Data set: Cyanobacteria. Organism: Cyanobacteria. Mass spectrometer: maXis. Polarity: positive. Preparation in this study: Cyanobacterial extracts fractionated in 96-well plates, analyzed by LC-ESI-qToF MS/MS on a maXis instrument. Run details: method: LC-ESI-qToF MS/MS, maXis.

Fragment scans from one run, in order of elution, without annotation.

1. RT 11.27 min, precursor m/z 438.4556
> m/z 214.2639 rel 9105
> m/z 226.9511 rel 8571
> m/z 242.2884 rel 7676
> m/z 263.0752 rel 7676
> m/z 294.0047 rel 9645
> m/z 314.6769 rel 7502
> m/z 320.8722 rel 8571
> m/z 327.9312 rel 9999
> m/z 342.2279 rel 7856
> m/z 371.1615 rel 8036

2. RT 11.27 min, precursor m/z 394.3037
> m/z 106.0624 rel 1807
> m/z 134.0972 rel 6583
> m/z 158.9604 rel 2610
> m/z 159.1183 rel 2128
> m/z 251.1638 rel 1886
> m/z 255.8517 rel 2249
> m/z 272.2288 rel 2249
> m/z 322.2527 rel 9999
> m/z 323.2577 rel 6825
> m/z 355.2561 rel 1886

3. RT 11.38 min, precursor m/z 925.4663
> m/z 158.9659 rel 1737
> m/z 537.2235 rel 9999
> m/z 538.2261 rel 5390
> m/z 539.2274 rel 1677
> m/z 613.2452 rel 3413
> m/z 614.2419 rel 2355
> m/z 645.2679 rel 4091
> m/z 646.2621 rel 2495
> m/z 922.0089 rel 1697
> m/z 923.5596 rel 5829

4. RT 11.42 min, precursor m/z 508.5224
> m/z 226.9506 rel 9539
> m/z 256.2605 rel 6203
> m/z 362.9230 rel 5647
> m/z 371.1673 rel 6851
> m/z 439.1519 rel 6203
> m/z 439.2018 rel 7591
> m/z 441.2989 rel 9999
> m/z 452.8172 rel 5647
> m/z 505.3258 rel 6295
> m/z 506.5242 rel 6203

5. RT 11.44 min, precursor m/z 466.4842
> m/z 146.1153 rel 4589
> m/z 158.9614 rel 9999
> m/z 226.9559 rel 5060
> m/z 243.9455 rel 9293
> m/z 270.3270 rel 5295
> m/z 302.2181 rel 5295
> m/z 346.8830 rel 4354
> m/z 396.0141 rel 4117
> m/z 421.3417 rel 5763
> m/z 464.4971 rel 5529

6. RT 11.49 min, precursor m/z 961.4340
> m/z 226.9537 rel 2856
> m/z 481.5388 rel 2282
> m/z 539.2435 rel 5834
> m/z 540.2460 rel 3484
> m/z 615.2529 rel 2612
> m/z 893.5535 rel 9999
> m/z 894.5610 rel 7143
> m/z 895.5590 rel 2334
> m/z 915.5464 rel 3798
> m/z 916.5450 rel 2021

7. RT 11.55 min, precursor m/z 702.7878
> m/z 158.9652 rel 2810
> m/z 226.9538 rel 9999
> m/z 362.9277 rel 2871
> m/z 411.2492 rel 1285
> m/z 430.9140 rel 8134
> m/z 431.9186 rel 1285
> m/z 498.9040 rel 2651
> m/z 566.8971 rel 1225
> m/z 698.9835 rel 1927
> m/z 699.4800 rel 1767

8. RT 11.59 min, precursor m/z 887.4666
> m/z 226.9522 rel 1343
> m/z 539.2429 rel 9999
> m/z 540.2418 rel 1505
> m/z 549.2405 rel 995
> m/z 550.2552 rel 2114
> m/z 591.2632 rel 1741
> m/z 608.2643 rel 1131
> m/z 609.2717 rel 4863
> m/z 610.2689 rel 2885
> m/z 615.2586 rel 1977

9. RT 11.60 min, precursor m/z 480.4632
> m/z 174.1035 rel 5193
> m/z 229.2268 rel 5454
> m/z 256.2643 rel 9999
> m/z 256.3002 rel 4936
> m/z 257.2683 rel 9224
> m/z 335.0628 rel 5324
> m/z 342.2164 rel 5067
> m/z 441.2980 rel 8054
> m/z 442.3018 rel 4936
> m/z 478.3399 rel 5067

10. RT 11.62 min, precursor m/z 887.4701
> m/z 226.9513 rel 1954
> m/z 362.9299 rel 768
> m/z 539.2396 rel 9999
> m/z 549.2512 rel 999
> m/z 550.2539 rel 1196
> m/z 583.2327 rel 944
> m/z 591.2607 rel 1438
> m/z 609.2681 rel 2250
> m/z 610.2720 rel 2326
> m/z 615.2552 rel 1229

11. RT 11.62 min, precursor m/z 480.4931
> m/z 226.2473 rel 2488
> m/z 228.2307 rel 6100
> m/z 242.2823 rel 2112
> m/z 268.2988 rel 2910
> m/z 285.2987 rel 2206
> m/z 342.9906 rel 2160
> m/z 388.3477 rel 2206
> m/z 441.3000 rel 9999
> m/z 442.3047 rel 3802
> m/z 478.4042 rel 2160

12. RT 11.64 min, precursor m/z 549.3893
> m/z 193.0148 rel 5750
> m/z 196.0107 rel 3971
> m/z 226.9554 rel 9999
> m/z 228.2334 rel 4040
> m/z 305.1396 rel 6028
> m/z 434.4097 rel 5000
> m/z 508.5391 rel 7329
> m/z 519.4403 rel 4795
> m/z 546.5508 rel 5341
> m/z 547.4320 rel 8489

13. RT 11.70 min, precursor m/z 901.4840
> m/z 226.9540 rel 1565
> m/z 430.9190 rel 1380
> m/z 559.2363 rel 1122
> m/z 563.2678 rel 3615
> m/z 564.2708 rel 1926
> m/z 591.2612 rel 9999
> m/z 592.2618 rel 2379
> m/z 623.2910 rel 3840
> m/z 624.2852 rel 2245
> m/z 702.8674 rel 1411

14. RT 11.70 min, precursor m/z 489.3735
> m/z 179.0098 rel 8181
> m/z 217.1109 rel 7422
> m/z 328.6885 rel 6664
> m/z 352.8927 rel 7120
> m/z 386.3849 rel 6664
> m/z 451.3665 rel 9999
> m/z 478.3014 rel 8027
> m/z 484.9675 rel 7422
> m/z 486.3624 rel 6664
> m/z 487.4121 rel 9241

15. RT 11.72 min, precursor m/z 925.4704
> m/z 226.9502 rel 816
> m/z 537.2260 rel 9169
> m/z 538.2296 rel 5170
> m/z 539.2333 rel 668
> m/z 613.2416 rel 2917
> m/z 614.2452 rel 2097
> m/z 645.2662 rel 3928
> m/z 646.2743 rel 1297
> m/z 922.0081 rel 964
> m/z 923.5662 rel 9999

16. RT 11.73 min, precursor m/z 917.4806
> m/z 158.9707 rel 1405
> m/z 226.9534 rel 2127
> m/z 537.2272 rel 9999
> m/z 565.2328 rel 1549
> m/z 579.2519 rel 1549
> m/z 593.2781 rel 1590
> m/z 613.2435 rel 9423
> m/z 639.2830 rel 1426
> m/z 640.2700 rel 1446
> m/z 645.2661 rel 5844

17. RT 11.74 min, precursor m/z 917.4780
> m/z 226.9514 rel 3547
> m/z 430.9174 rel 2029
> m/z 494.5610 rel 2193
> m/z 495.5731 rel 1828
> m/z 537.2264 rel 8847
> m/z 580.2620 rel 1774
> m/z 613.2438 rel 7074
> m/z 639.2883 rel 2102
> m/z 640.2787 rel 1554
> m/z 645.2666 rel 9999

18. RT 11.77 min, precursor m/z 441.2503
> m/z 109.0910 rel 896
> m/z 184.2110 rel 917
> m/z 226.9466 rel 896
> m/z 238.9200 rel 1038
> m/z 241.8859 rel 1079
> m/z 284.9933 rel 978
> m/z 308.2940 rel 896
> m/z 405.7026 rel 1059
> m/z 438.5058 rel 9999
> m/z 439.5096 rel 6312

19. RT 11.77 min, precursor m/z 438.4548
> m/z 186.2401 rel 8702
> m/z 211.2385 rel 8148
> m/z 216.9263 rel 8330
> m/z 270.3339 rel 8330
> m/z 302.1804 rel 8148
> m/z 332.7755 rel 8330
> m/z 350.1833 rel 8702
> m/z 371.1651 rel 7404
> m/z 435.2405 rel 8884
> m/z 436.2793 rel 9999

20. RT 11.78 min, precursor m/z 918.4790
> m/z 226.9536 rel 1103
> m/z 362.9331 rel 824
> m/z 537.2266 rel 9999
> m/z 538.2291 rel 2077
> m/z 565.2464 rel 673
> m/z 593.2737 rel 838
> m/z 613.2408 rel 4184
> m/z 614.2404 rel 2041
> m/z 645.2728 rel 5234
> m/z 646.2745 rel 680

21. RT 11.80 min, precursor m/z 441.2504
> m/z 200.7993 rel 1021
> m/z 218.9917 rel 1046
> m/z 222.1281 rel 997
> m/z 287.3146 rel 1240
> m/z 314.1082 rel 972
> m/z 316.1611 rel 972
> m/z 438.5012 rel 9999
> m/z 438.7682 rel 1021
> m/z 439.0601 rel 948
> m/z 439.5104 rel 4157

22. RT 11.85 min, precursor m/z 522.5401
> m/z 184.8883 rel 3816
> m/z 226.9578 rel 3816
> m/z 252.8730 rel 2851
> m/z 270.3151 rel 3290
> m/z 320.8629 rel 3115
> m/z 326.3063 rel 2545
> m/z 388.8572 rel 5616
> m/z 456.8477 rel 3070
> m/z 489.3238 rel 2632
> m/z 520.5828 rel 9999

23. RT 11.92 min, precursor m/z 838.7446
> m/z 226.9524 rel 9999
> m/z 362.9288 rel 2071
> m/z 430.9135 rel 4521
> m/z 498.9005 rel 1847
> m/z 566.8910 rel 5610
> m/z 567.8891 rel 1765
> m/z 568.8942 rel 1071
> m/z 634.8740 rel 3152
> m/z 702.8687 rel 7031
> m/z 770.8600 rel 1306

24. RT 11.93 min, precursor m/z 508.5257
> m/z 107.0877 rel 4051
> m/z 226.9523 rel 9999
> m/z 254.2873 rel 4051
> m/z 270.3127 rel 6381
> m/z 361.7985 rel 4224
> m/z 401.3836 rel 4827
> m/z 441.2965 rel 5518
> m/z 454.5050 rel 5084
> m/z 506.4681 rel 5172
> m/z 506.5344 rel 6809

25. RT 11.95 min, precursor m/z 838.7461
> m/z 158.9675 rel 2047
> m/z 226.9534 rel 9999
> m/z 294.9379 rel 1511
> m/z 362.9294 rel 3686
> m/z 430.9156 rel 5141
> m/z 498.9073 rel 2104
> m/z 566.8877 rel 8974
> m/z 634.8746 rel 2605
> m/z 702.8654 rel 6323
> m/z 770.8517 rel 2070

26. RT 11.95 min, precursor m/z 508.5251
> m/z 226.9463 rel 7340
> m/z 240.2783 rel 5949
> m/z 254.8842 rel 6836
> m/z 256.2557 rel 6456
> m/z 270.3099 rel 8101
> m/z 441.2984 rel 9999
> m/z 442.2972 rel 5822
> m/z 474.3083 rel 6329
> m/z 478.4006 rel 5695
> m/z 494.5917 rel 5822

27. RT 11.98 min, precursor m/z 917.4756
> m/z 226.9544 rel 1404
> m/z 495.5721 rel 1743
> m/z 537.2261 rel 9999
> m/z 565.2423 rel 2396
> m/z 579.2592 rel 3910
> m/z 580.2612 rel 5000
> m/z 581.2249 rel 1428
> m/z 613.2402 rel 6260
> m/z 639.2827 rel 6188
> m/z 645.2670 rel 5725

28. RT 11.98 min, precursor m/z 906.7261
> m/z 226.9526 rel 9999
> m/z 362.9261 rel 3193
> m/z 430.9155 rel 3513
> m/z 566.8976 rel 3593
> m/z 592.2607 rel 5786
> m/z 624.2798 rel 3652
> m/z 702.8713 rel 3313
> m/z 770.8620 rel 3752
> m/z 902.5893 rel 4272
> m/z 903.5872 rel 3852

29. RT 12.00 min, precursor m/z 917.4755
> m/z 537.2277 rel 9999
> m/z 552.2693 rel 1379
> m/z 565.2485 rel 3630
> m/z 579.2607 rel 4843
> m/z 580.2665 rel 2064
> m/z 607.2532 rel 1826
> m/z 613.2432 rel 5424
> m/z 639.2840 rel 6938
> m/z 640.2914 rel 1981
> m/z 645.2697 rel 9711

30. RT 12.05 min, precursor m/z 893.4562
> m/z 226.9527 rel 1072
> m/z 362.9406 rel 429
> m/z 539.2422 rel 9999
> m/z 540.2437 rel 3943
> m/z 541.2464 rel 532
> m/z 615.2610 rel 1336
> m/z 616.2739 rel 421
> m/z 624.8586 rel 413
> m/z 889.5752 rel 451
> m/z 890.5798 rel 553

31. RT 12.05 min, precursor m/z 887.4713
> m/z 226.9534 rel 3413
> m/z 362.9341 rel 2110
> m/z 533.2601 rel 4397
> m/z 539.2439 rel 9794
> m/z 606.2881 rel 3554
> m/z 607.2919 rel 6747
> m/z 609.2703 rel 9999
> m/z 610.2755 rel 3840
> m/z 615.2613 rel 1809
> m/z 885.5915 rel 6142

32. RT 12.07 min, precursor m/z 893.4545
> m/z 226.9528 rel 1001
> m/z 362.9260 rel 545
> m/z 539.2440 rel 9999
> m/z 540.2473 rel 3429
> m/z 541.2400 rel 939
> m/z 583.2387 rel 626
> m/z 615.2576 rel 1024
> m/z 616.2656 rel 689
> m/z 889.5811 rel 724
> m/z 890.5717 rel 465

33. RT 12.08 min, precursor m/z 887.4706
> m/z 226.9538 rel 5517
> m/z 533.2536 rel 5517
> m/z 534.2545 rel 3788
> m/z 539.2435 rel 9768
> m/z 549.2563 rel 3211
> m/z 607.2893 rel 9999
> m/z 608.2899 rel 4788
> m/z 609.2715 rel 6809
> m/z 610.2776 rel 4059
> m/z 885.5836 rel 9961

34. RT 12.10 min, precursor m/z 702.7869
> m/z 158.9655 rel 3164
> m/z 226.9541 rel 9433
> m/z 227.9577 rel 1149
> m/z 294.9452 rel 964
> m/z 362.9285 rel 1532
> m/z 430.9180 rel 9999
> m/z 431.9173 rel 1575
> m/z 498.9018 rel 3361
> m/z 566.8964 rel 1815
> m/z 591.3862 rel 950

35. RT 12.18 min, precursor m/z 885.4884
> m/z 226.9511 rel 4057
> m/z 533.2552 rel 4075
> m/z 549.2476 rel 2886
> m/z 550.2480 rel 2434
> m/z 606.2834 rel 5924
> m/z 607.2887 rel 9999
> m/z 608.2908 rel 3698
> m/z 609.2706 rel 8867
> m/z 610.2731 rel 3038
> m/z 882.7105 rel 1906

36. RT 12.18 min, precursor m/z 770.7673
> m/z 158.9657 rel 2334
> m/z 226.9523 rel 9999
> m/z 227.9553 rel 655
> m/z 362.9271 rel 1836
> m/z 430.9137 rel 1485
> m/z 498.9002 rel 1716
> m/z 499.8924 rel 729
> m/z 566.8875 rel 701
> m/z 634.8720 rel 830
> m/z 702.8671 rel 1153

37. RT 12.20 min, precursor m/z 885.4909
> m/z 226.9504 rel 1797
> m/z 533.2518 rel 5690
> m/z 534.2587 rel 2544
> m/z 566.8911 rel 1891
> m/z 591.2608 rel 1923
> m/z 606.2817 rel 4911
> m/z 607.2889 rel 9999
> m/z 608.2941 rel 4294
> m/z 609.2670 rel 5995
> m/z 610.2696 rel 2273

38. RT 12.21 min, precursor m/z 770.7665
> m/z 158.9645 rel 2595
> m/z 226.9527 rel 9999
> m/z 228.9633 rel 764
> m/z 362.9271 rel 3242
> m/z 430.9135 rel 3610
> m/z 432.9122 rel 962
> m/z 498.9018 rel 3689
> m/z 566.8884 rel 2411
> m/z 634.8764 rel 1265
> m/z 702.8676 rel 1199

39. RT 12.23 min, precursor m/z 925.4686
> m/z 226.9518 rel 1269
> m/z 537.2253 rel 9999
> m/z 538.2254 rel 3654
> m/z 581.2155 rel 1258
> m/z 613.2410 rel 4167
> m/z 614.2446 rel 2815
> m/z 645.2648 rel 8446
> m/z 646.2703 rel 3642
> m/z 922.0112 rel 1236
> m/z 923.5652 rel 8920

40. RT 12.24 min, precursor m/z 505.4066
> m/z 256.2863 rel 2134
> m/z 264.8757 rel 1799
> m/z 284.2898 rel 1799
> m/z 320.8620 rel 2134
> m/z 366.2982 rel 2218
> m/z 371.1620 rel 1882
> m/z 434.3791 rel 9999
> m/z 435.3746 rel 6445
> m/z 438.1883 rel 1841
> m/z 439.1446 rel 1925

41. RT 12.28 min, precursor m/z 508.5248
> m/z 217.1108 rel 1140
> m/z 226.9483 rel 1161
> m/z 288.2783 rel 1161
> m/z 434.3777 rel 4216
> m/z 435.3861 rel 3278
> m/z 436.3850 rel 1222
> m/z 439.1471 rel 1202
> m/z 441.2910 rel 1548
> m/z 505.4621 rel 2463
> m/z 506.4685 rel 9999

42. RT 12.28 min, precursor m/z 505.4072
> m/z 134.0974 rel 1595
> m/z 229.0522 rel 1304
> m/z 246.2204 rel 1489
> m/z 256.2687 rel 1277
> m/z 364.2969 rel 1489
> m/z 434.3807 rel 9999
> m/z 435.3792 rel 5454
> m/z 436.3911 rel 1649
> m/z 441.2981 rel 1197
> m/z 503.5025 rel 1861

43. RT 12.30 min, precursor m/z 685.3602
> m/z 144.9243 rel 2949
> m/z 197.9776 rel 2885
> m/z 226.9519 rel 9999
> m/z 263.1352 rel 3333
> m/z 298.9362 rel 2949
> m/z 312.2977 rel 3205
> m/z 415.0731 rel 3205
> m/z 648.8270 rel 3013
> m/z 650.9075 rel 3205
> m/z 683.5386 rel 3077

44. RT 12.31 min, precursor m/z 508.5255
> m/z 226.9519 rel 1663
> m/z 364.3207 rel 1531
> m/z 434.3752 rel 8263
> m/z 434.4389 rel 1531
> m/z 435.3850 rel 1637
> m/z 436.3968 rel 1848
> m/z 441.2936 rel 1663
> m/z 505.4641 rel 5491
> m/z 506.4721 rel 9999
> m/z 506.5538 rel 2878

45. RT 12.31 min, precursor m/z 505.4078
> m/z 235.2755 rel 1459
> m/z 236.2504 rel 1387
> m/z 254.0557 rel 1148
> m/z 378.3162 rel 1410
> m/z 431.2750 rel 1243
> m/z 434.3790 rel 9999
> m/z 435.3837 rel 4951
> m/z 502.3514 rel 1387
> m/z 502.5044 rel 1172
> m/z 503.3129 rel 1292

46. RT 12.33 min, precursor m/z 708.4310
> m/z 439.2012 rel 6325
> m/z 495.2659 rel 8317
> m/z 496.2654 rel 2464
> m/z 551.3298 rel 9999
> m/z 552.3347 rel 2985
> m/z 607.3912 rel 3790
> m/z 663.4556 rel 8292
> m/z 664.4523 rel 6160
> m/z 705.4678 rel 2346
> m/z 705.5743 rel 1895

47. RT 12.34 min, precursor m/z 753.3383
> m/z 226.9542 rel 2384
> m/z 362.9289 rel 1625
> m/z 430.9114 rel 1413
> m/z 498.8983 rel 1371
> m/z 685.4339 rel 9999
> m/z 686.4353 rel 7299
> m/z 687.4371 rel 1518
> m/z 711.3806 rel 1518
> m/z 751.5103 rel 1498
> m/z 751.6287 rel 2046

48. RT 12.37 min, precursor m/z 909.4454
> m/z 158.9680 rel 1673
> m/z 226.9538 rel 9999
> m/z 362.9362 rel 1996
> m/z 539.2443 rel 2546
> m/z 566.8850 rel 2186
> m/z 631.2584 rel 1767
> m/z 634.8800 rel 1863
> m/z 702.8618 rel 3042
> m/z 770.8464 rel 1863
> m/z 907.5683 rel 1711

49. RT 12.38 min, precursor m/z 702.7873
> m/z 158.9653 rel 1388
> m/z 226.9514 rel 7782
> m/z 227.9531 rel 1202
> m/z 362.9258 rel 3132
> m/z 430.9149 rel 9999
> m/z 498.8995 rel 2446
> m/z 566.8902 rel 2761
> m/z 663.4390 rel 958
> m/z 685.4516 rel 987
> m/z 699.5649 rel 1116

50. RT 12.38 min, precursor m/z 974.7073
> m/z 226.9512 rel 9999
> m/z 294.9383 rel 2472
> m/z 309.1318 rel 1625
> m/z 362.9271 rel 2059
> m/z 430.9195 rel 2517
> m/z 566.8904 rel 2265
> m/z 634.8777 rel 1968
> m/z 702.8622 rel 4506
> m/z 770.8483 rel 2815
> m/z 838.8526 rel 2334

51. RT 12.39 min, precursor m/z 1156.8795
> m/z 226.9520 rel 1803
> m/z 362.9288 rel 842
> m/z 379.9355 rel 471
> m/z 494.5620 rel 9999
> m/z 495.5675 rel 4030
> m/z 496.5663 rel 724
> m/z 634.8725 rel 507
> m/z 901.5129 rel 525
> m/z 1027.3000 rel 471
> m/z 1077.2930 rel 534

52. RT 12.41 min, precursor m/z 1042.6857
> m/z 226.9518 rel 9999
> m/z 362.9307 rel 5419
> m/z 430.9152 rel 3552
> m/z 498.9113 rel 1308
> m/z 634.8757 rel 1477
> m/z 702.8495 rel 1196
> m/z 770.8506 rel 2075
> m/z 893.5737 rel 1233
> m/z 906.8271 rel 2710
> m/z 974.8052 rel 1963

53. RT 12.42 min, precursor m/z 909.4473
> m/z 158.9663 rel 1344
> m/z 226.9520 rel 9999
> m/z 362.9286 rel 4016
> m/z 430.9168 rel 2702
> m/z 494.5634 rel 1786
> m/z 498.9022 rel 1496
> m/z 634.8718 rel 4274
> m/z 702.8705 rel 1999
> m/z 770.8462 rel 1863
> m/z 907.5666 rel 1450

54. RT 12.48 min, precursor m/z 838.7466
> m/z 158.9657 rel 1376
> m/z 226.9528 rel 9999
> m/z 294.9391 rel 879
> m/z 362.9259 rel 2788
> m/z 430.9165 rel 2837
> m/z 498.9016 rel 1623
> m/z 566.8918 rel 2268
> m/z 634.8806 rel 1982
> m/z 702.8716 rel 1586
> m/z 770.8511 rel 929

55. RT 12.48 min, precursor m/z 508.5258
> m/z 226.9536 rel 9999
> m/z 256.2607 rel 5118
> m/z 271.3296 rel 5931
> m/z 284.3412 rel 5350
> m/z 302.1872 rel 6046
> m/z 372.1713 rel 7325
> m/z 437.9812 rel 5350
> m/z 444.3108 rel 5232
> m/z 504.2407 rel 6046
> m/z 506.5694 rel 5350

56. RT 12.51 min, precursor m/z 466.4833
> m/z 94.0129 rel 7737
> m/z 128.0540 rel 8299
> m/z 226.9520 rel 9999
> m/z 243.2919 rel 9810
> m/z 292.9845 rel 8110
> m/z 304.8116 rel 7359
> m/z 364.9892 rel 8299
> m/z 374.2422 rel 8676
> m/z 430.9058 rel 7359
> m/z 464.5229 rel 7737

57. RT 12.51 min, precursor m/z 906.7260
> m/z 158.9677 rel 1117
> m/z 226.9535 rel 9999
> m/z 362.9284 rel 2566
> m/z 430.9150 rel 3164
> m/z 515.2438 rel 944
> m/z 566.8849 rel 2805
> m/z 634.8782 rel 2539
> m/z 702.8644 rel 2101
> m/z 770.8439 rel 1875
> m/z 838.8313 rel 984

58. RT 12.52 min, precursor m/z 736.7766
> m/z 158.9656 rel 3603
> m/z 226.9530 rel 9999
> m/z 294.9445 rel 1560
> m/z 362.9249 rel 3559
> m/z 430.9179 rel 4218
> m/z 434.9032 rel 1011
> m/z 498.9025 rel 2373
> m/z 566.8823 rel 1889
> m/z 634.8961 rel 1055
> m/z 734.4365 rel 923
